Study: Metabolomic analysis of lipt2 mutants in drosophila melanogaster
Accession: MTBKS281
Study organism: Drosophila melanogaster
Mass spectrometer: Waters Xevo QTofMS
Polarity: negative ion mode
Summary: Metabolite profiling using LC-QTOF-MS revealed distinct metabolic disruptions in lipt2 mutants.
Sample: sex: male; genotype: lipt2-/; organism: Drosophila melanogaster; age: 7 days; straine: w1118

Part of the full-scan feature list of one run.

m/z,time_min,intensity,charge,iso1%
226.142,14.52,4.1e1,-,-
177.092,14.55,9.7e1,-,-
351.184,14.55,3.8e1,-,-
141.092,14.56,1.1e3,1,10
187.133,14.56,1.0e3,1,12
389.248,14.56,3.5e1,-,-
202.098,14.57,3.3e1,-,-
143.108,14.58,7.7e2,1,8
342.194,14.58,9.1e1,-,-
70.948,14.58,8.0e1,-,-
362.970,14.58,6.7e1,-,-
72.945,14.58,6.3e1,-,-
272.185,14.58,6.2e1,-,-
280.191,14.59,6.7e1,-,-
243.161,14.59,3.4e1,-,-
349.190,14.62,1.1e2,-,-
367.215,14.62,4.6e1,-,-
297.046,14.62,3.6e1,-,-
215.165,14.62,3.5e1,-,-
313.216,14.62,3.3e1,-,-
365.210,14.63,1.4e2,1,18
293.175,14.64,6.2e2,1,18
329.151,14.64,3.2e2,1,20
309.167,14.64,1.3e2,-,-
359.200,14.65,3.4e1,-,-
511.096,14.66,4.5e1,-,-
228.156,14.66,3.3e1,-,-
193.086,14.68,2.3e2,-,-
501.063,14.68,1.4e2,-,-
241.147,14.68,5.5e1,-,-
228.160,14.69,3.8e1,-,-
326.196,14.70,4.6e2,1,20
324.182,14.70,9.6e1,-,-
565.077,14.71,1.4e2,1,14
257.174,14.71,4.4e1,-,-
449.150,14.72,1.2e2,-,-
211.135,14.72,9.9e1,-,-
575.105,14.72,4.7e1,1,30
213.150,14.73,4.9e2,-,-
202.095,14.73,3.1e1,-,-
